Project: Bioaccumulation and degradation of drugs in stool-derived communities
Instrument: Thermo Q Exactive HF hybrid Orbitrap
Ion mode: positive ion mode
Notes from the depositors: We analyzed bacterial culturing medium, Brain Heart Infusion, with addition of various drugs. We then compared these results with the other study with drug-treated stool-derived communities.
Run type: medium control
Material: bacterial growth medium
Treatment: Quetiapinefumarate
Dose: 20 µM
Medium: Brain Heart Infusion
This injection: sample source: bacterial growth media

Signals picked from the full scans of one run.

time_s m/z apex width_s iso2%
20 72.0812 3.5e6 4 -
20 464.7227 3.4e6 1 24
20 115.1231 3.1e6 1 -
20 140.9618 2.6e6 1 -
20 142.9590 2.4e6 2 -
20 235.9129 2.2e6 1 -
20 233.9148 2.2e6 1 -
20 111.9685 1.9e6 2 -
20 366.7980 1.6e6 2 -
20 144.1383 1.6e6 1 -
20 286.8915 1.6e6 2 -
20 88.0760 1.6e6 1 -
20 313.1437 1.4e6 2 -
20 112.0952 1.4e6 1 -
20 96.0811 1.3e6 1 -
20 145.9791 1.2e6 1 -
20 110.5219 1.2e6 1 -
20 100.9324 1.2e6 2 -
20 116.9720 9.8e5 1 -
20 156.1495 9.5e5 1 -
20 462.7273 9.5e5 1 -
20 212.0739 9.1e5 1 -
20 125.1074 9.1e5 2 -
20 137.1073 8.9e5 1 -
20 291.8843 8.8e5 2 -
20 95.9738 8.7e5 2 -
20 147.9774 6.9e5 1 -
20 338.8031 6.9e5 1 -
20 98.9617 6.6e5 2 -
20 96.9615 6.2e5 2 -
20 114.9643 6.1e5 1 -
20 300.8974 5.8e5 1 -
20 314.8499 5.6e5 1 -
20 210.0584 5.3e5 1 -
20 368.7934 4.9e5 1 -
20 163.9906 4.8e5 3 -
20 130.0976 4.7e5 2 -
20 114.9565 4.6e5 1 -
20 96.9721 4.3e5 2 -
20 147.0127 4.3e5 2 -
20 98.9695 3.9e5 2 -
21 285.8934 4.2e6 2 -
21 326.9200 3.5e6 3 -
21 140.9958 3.1e6 6 -
21 118.0653 3.1e6 7 -
21 336.8026 2.8e6 1 -
21 72.9376 1.8e6 2 -
21 405.8240 1.8e6 2 -
21 364.7974 1.6e6 2 -
21 303.9041 1.6e6 2 -
21 128.9508 1.2e6 2 -
21 407.8245 1.2e6 2 -
21 332.9107 1.1e6 3 -
21 327.9181 1.0e6 2 -
21 161.9696 9.9e5 2 -
21 107.0705 8.3e5 13 -
21 341.9238 7.6e5 5 -
21 130.9665 7.5e5 2 -
21 318.8865 7.4e5 2 -
21 377.8290 6.5e5 2 -
21 183.9847 5.8e5 7 -
21 185.9832 5.7e5 6 -
21 163.9649 5.6e5 2 -
21 313.9288 5.1e5 3 -
21 304.9025 4.8e5 2 -
21 160.9695 4.8e5 1 -
21 112.9561 4.6e5 2 -
21 334.8073 4.5e5 1 -
21 384.8082 4.5e5 1 -
21 70.0656 4.3e5 5 -
21 503.7536 4.3e5 2 -
21 118.9675 4.1e5 1 -
21 623.6847 4.0e5 1 -
21 142.9557 3.4e5 2 -
21 166.0975 1.8e6 3 -
21 125.0710 1.7e6 3 -
21 180.1594 1.3e6 13 -
21 142.9912 1.0e6 6 -
21 188.9785 8.7e5 6 -
21 129.9587 7.0e5 6 -
21 548.5033 6.4e5 1 -
21 125.9723 5.4e5 5 -
21 177.9796 4.5e5 1 -
21 137.9877 3.5e5 4 -
21 692.3451 2.4e6 1 59
21 111.0204 2.4e6 2 -
21 680.4799 1.5e6 2 -
21 536.1654 1.4e6 1 24
21 708.5117 1.2e6 2 -
21 663.4533 1.1e6 2 -
21 207.1241 4.8e5 5 -
21 279.1591 4.5e5 3 -
21 628.5508 3.9e5 1 -
21 419.3154 3.8e5 3 -
22 433.8193 8.0e5 2 -
22 475.3106 6.8e5 2 -
22 400.8450 5.7e5 3 -
22 654.3317 4.4e5 2 -
22 537.5354 3.7e5 3 -
22 224.0117 2.4e6 7 -
22 488.1939 1.6e6 2 -
22 226.0121 1.3e6 7 -
22 490.1918 9.4e5 2 -
22 201.9911 7.9e5 3 -
22 137.0000 6.9e5 7 -
22 202.1227 5.6e5 14 -
22 355.8762 4.7e5 2 -
22 180.0219 4.4e5 8 -
22 449.8140 4.0e5 2 -
22 181.9930 3.7e5 7 -
23 614.4636 2.4e6 2 -
23 205.1435 1.7e6 2 -
23 605.3918 1.7e6 2 -
23 358.2012 1.4e6 2 -
23 477.3648 6.7e5 2 -
23 92.0373 3.7e5 11 -
23 351.2352 4.4e6 2 -
23 338.3417 2.0e6 2 -
23 177.1122 1.2e6 1 -
23 220.1696 1.1e6 1 -
23 207.1379 8.1e5 1 -
23 135.0805 6.4e5 3 -
23 158.1539 5.6e5 4 -
23 585.4006 4.9e5 3 -
23 399.2234 4.6e5 2 -
23 559.1652 3.9e6 2 14
23 600.1919 3.0e6 2 30
23 179.1542 2.5e6 2 -
23 454.2615 2.1e6 2 -
23 213.1386 2.0e6 2 -
23 500.2670 1.7e6 2 -
23 239.1277 8.7e5 2 -
23 165.1387 7.5e5 2 -
23 163.0754 5.7e5 3 -
23 380.3371 5.1e5 2 -
23 393.2197 5.0e5 2 -
23 188.1281 4.0e5 2 -
23 181.0144 3.8e5 5 -
24 211.0866 4.6e6 2 -
24 172.9564 3.0e6 2 -
24 130.0500 2.1e6 2 -
24 359.3156 1.9e6 2 -
24 592.3897 1.6e6 1 -
24 426.2301 1.6e6 2 -
24 248.1477 1.6e6 2 -
24 472.2357 1.2e6 2 -
24 217.1071 1.1e6 3 -
24 178.1227 8.7e5 2 -
24 174.9533 8.7e5 2 -
24 188.0005 8.2e5 2 -
24 199.9752 7.0e5 2 -
24 213.9829 6.7e5 2 -
24 175.1190 5.6e5 4 -
24 147.1128 5.3e5 4 -
24 474.2365 5.1e5 2 -
24 290.1864 4.2e5 2 -
24 222.1853 4.0e6 3 -
24 572.1606 3.8e6 2 37
24 355.2843 3.4e6 2 -
24 531.1340 3.4e6 2 20
24 373.2949 3.0e6 2 -
24 234.1322 2.5e6 2 -
24 348.3110 1.6e6 2 -
24 250.1647 1.6e6 2 -
24 135.0917 1.6e6 3 -
24 313.2736 1.1e6 2 -
24 151.1230 9.7e5 2 -
24 369.2459 8.8e5 2 -
24 376.3422 7.4e5 2 -
24 529.1385 4.7e5 2 -
25 345.2636 3.7e6 2 -
25 395.2769 2.4e6 1 -
25 311.1854 1.8e6 2 -
25 164.1071 1.1e6 3 -
25 262.0744 9.2e5 2 -
25 150.0914 9.2e5 2 -
25 401.2403 8.4e5 2 -
25 306.2176 7.7e5 1 -
25 228.0074 5.2e5 6 -
25 95.0859 3.8e5 2 -
25 149.1173 4.5e6 2 -
25 60.0449 3.9e6 4 -
25 138.0914 3.3e6 2 -
25 73.0653 2.5e6 2 -
25 151.0754 1.7e6 2 -
25 146.0600 1.7e6 1 -
25 229.1336 1.6e6 2 -
25 236.1282 1.0e6 2 -
25 209.1649 1.0e6 2 -
25 251.1853 9.4e5 2 -
25 228.1958 9.0e5 2 -
25 198.1126 7.8e5 2 -
25 186.1489 6.7e5 2 -
25 133.0649 6.2e5 2 -
25 240.1230 6.1e5 5 -
25 322.2124 5.7e5 2 -
25 117.0912 4.8e5 2 -
25 91.0546 4.5e5 6 -
25 220.0969 4.3e5 2 -
25 148.0604 4.0e5 6 -
25 185.0921 3.9e5 3 -
25 168.0655 3.9e5 3 -
25 115.0756 3.5e5 3 -
25 227.1754 4.1e6 1 -
25 181.1335 3.8e6 2 -
25 430.2009 3.4e6 2 -
25 116.1436 3.1e6 2 -
25 111.0205 3.1e6 3 -
25 213.1597 3.1e6 2 -
25 223.9884 2.4e6 8 -
25 181.9883 2.4e6 7 -
25 95.0607 2.1e6 2 -
25 110.5221 2.1e6 2 -
25 138.0550 2.0e6 7 -
25 170.1176 2.0e6 2 -
25 179.1179 1.9e6 2 -
25 354.1113 1.8e6 2 -
25 261.1598 1.8e6 2 -
25 184.1333 1.7e6 1 -
25 422.3476 1.7e6 2 -
25 274.2740 1.6e6 2 -
25 166.0975 1.6e6 2 -
25 135.1017 1.6e6 2 -
25 368.1270 1.6e6 2 -
25 112.0182 1.5e6 2 -
25 102.0916 1.4e6 2 -
25 196.1333 1.4e6 2 -
25 256.1594 1.4e6 1 -
25 267.1703 1.3e6 2 -
25 218.1175 1.3e6 2 -
25 130.1592 1.3e6 2 -
25 183.1492 1.3e6 2 -
25 140.0706 1.3e6 2 -
25 195.1492 1.3e6 2 -
25 122.0717 1.3e6 2 -
25 253.1548 1.3e6 2 -
25 166.1227 1.2e6 2 -
25 241.0969 1.2e6 2 -
25 168.1019 1.2e6 8 -
25 223.1441 1.2e6 2 -
25 219.1128 1.1e6 2 -
25 242.2841 1.1e6 1 -
25 215.1178 1.1e6 1 -
25 450.3793 1.0e6 1 -
25 194.1176 1.0e6 2 -
25 315.1914 1.0e6 1 -
25 202.1438 9.7e5 2 -
25 152.1070 9.5e5 2 -
25 169.9773 9.4e5 7 -
25 317.2075 9.2e5 2 -
25 191.1179 9.1e5 2 -
25 311.0689 9.0e5 2 -
25 343.2229 8.5e5 1 -
25 208.0970 8.4e5 2 -
25 182.9756 8.3e5 6 -
25 193.0972 8.1e5 3 -
25 235.0867 8.1e5 1 -
25 148.0757 7.8e5 3 -
25 174.0914 7.7e5 1 -
25 271.2018 7.6e5 2 -
25 350.1001 7.6e5 2 -
25 301.1756 7.6e5 2 -
25 173.0921 7.5e5 2 -
25 206.0813 7.5e5 2 -
25 224.1281 7.3e5 2 -
25 259.1443 7.2e5 1 -
25 248.1394 7.1e5 1 -
25 242.1388 6.9e5 2 -
25 308.1968 6.5e5 1 -
25 177.1022 6.4e5 5 -
25 208.1333 6.1e5 2 -
25 237.1235 5.9e5 2 -
25 200.0918 5.9e5 2 -
25 116.1072 5.8e5 3 -
25 222.1125 5.5e5 3 -
25 212.1283 5.5e5 2 -
25 246.1126 5.4e5 1 -
25 237.1598 5.3e5 2 -
25 235.1078 5.3e5 3 -
25 97.0651 5.2e5 2 -
25 234.1125 5.1e5 2 -
25 89.0601 5.1e5 6 -
25 218.1022 4.9e5 3 -
25 179.0815 4.9e5 3 -
25 205.0172 4.8e5 2 -
25 162.0914 4.7e5 3 -
25 205.0972 4.7e5 3 -
25 200.1646 4.7e5 5 -
25 257.1285 4.6e5 2 -
25 194.0812 4.5e5 2 -
25 172.1333 4.2e5 4 -
25 216.1020 4.1e5 3 -
25 234.1602 4.0e5 3 -
25 250.1551 3.9e5 2 -
25 251.1392 3.9e5 2 -
25 187.0867 3.8e5 2 -
25 163.0866 3.7e5 9 -
25 235.1441 3.6e5 3 -
25 257.1498 3.5e5 5 -
25 152.9949 3.5e5 6 -
25 172.0756 3.5e5 2 -
26 231.1127 3.6e6 2 -
26 200.9958 3.3e6 12 -
26 210.1125 3.0e6 3 -
26 207.1129 2.2e6 2 -
26 356.2544 2.2e6 2 -
26 326.9203 2.1e6 3 -
26 393.1219 2.0e6 2 -
26 193.1336 2.0e6 2 -
26 178.0863 1.7e6 2 -
26 453.3072 1.7e6 2 -
26 158.0812 1.6e6 9 -
26 359.8188 1.5e6 2 -
26 120.0809 1.4e6 9 -
26 342.1813 1.3e6 2 -
26 285.8934 1.3e6 3 -
26 196.0969 1.3e6 9 -
26 209.1285 1.3e6 9 -
26 65.0061 1.3e6 2 -
26 230.1176 1.3e6 2 -
26 130.0864 1.2e6 9 -
26 247.1441 1.2e6 2 -
26 182.1177 1.1e6 5 -
26 136.0758 1.1e6 3 -
26 301.2122 1.0e6 2 -
26 190.0862 1.0e6 2 -
26 219.1744 1.0e6 2 -
26 433.8193 9.9e5 2 -
26 122.0602 9.3e5 2 -
26 327.9180 9.3e5 2 -
26 88.0761 8.9e5 5 -
26 246.8623 8.0e5 3 -
26 332.9110 7.5e5 2 -
26 160.0969 7.5e5 2 -
26 221.1285 7.2e5 2 -
26 283.1652 7.1e5 2 -
26 303.9043 7.1e5 2 -
26 83.0608 7.0e5 8 -
26 407.8241 6.8e5 2 -
26 252.1708 6.7e5 2 -
26 361.0847 6.6e5 2 -
26 318.7924 5.9e5 2 -
26 186.0913 5.7e5 2 -
26 169.1336 5.5e5 2 -
26 176.0706 5.4e5 2 -
26 364.7979 5.3e5 1 -
26 400.8453 5.1e5 1 -
26 107.5175 5.1e5 2 -
26 233.1284 5.0e5 3 -
26 487.2920 4.7e5 2 -
26 154.1227 4.2e5 2 -
26 253.1911 4.0e5 2 -
26 161.0710 3.7e5 3 -
26 183.1128 3.6e6 3 -
26 386.0800 3.0e6 3 -
26 287.1965 1.7e6 3 -
26 61.2815 8.7e5 2 -
26 186.1125 8.4e5 3 -
26 170.0812 7.7e5 8 -
26 169.0608 7.3e5 2 -
26 146.0812 6.4e5 3 -
26 175.0866 6.4e5 2 -
26 61.2825 5.5e5 2 -
26 384.0641 4.8e5 4 -
26 354.9321 4.4e5 8 -
26 209.0922 3.5e5 3 -
26 267.1108 3.5e5 6 -
27 114.0915 4.6e6 2 -
27 160.0758 7.8e5 3 -
27 311.1965 7.3e5 2 -
27 107.0528 6.8e5 6 -
27 306.1214 6.5e5 1 -
27 127.0867 6.4e5 3 -
27 126.0551 6.4e5 7 -
27 427.1066 6.0e5 3 -
27 326.0468 5.7e5 2 -
27 104.0709 5.4e5 13 -
27 189.1022 4.8e5 3 -
27 119.0606 4.4e5 2 -
27 680.4804 4.3e5 7 -
27 130.0653 4.2e5 5 -
27 124.0395 3.6e5 5 -
27 565.5668 3.5e5 7 -
27 90.0553 2.5e6 55 -
27 370.0519 2.1e6 4 -
27 151.0866 1.8e6 8 -
27 108.0811 1.5e6 2 -
27 133.0761 1.5e6 3 -
27 192.1131 9.2e5 3 -
27 358.1763 6.9e5 3 -
27 318.8867 5.4e5 3 -
27 215.1391 4.8e5 7 -
27 64.0163 3.9e5 7 -
27 122.0966 4.5e6 3 -
27 220.1445 2.9e6 3 -
27 124.0758 2.0e6 3 -
27 188.0930 1.9e6 3 -
27 188.0741 1.7e6 7 -
27 268.0506 8.4e5 2 -
27 300.1708 7.4e5 4 -
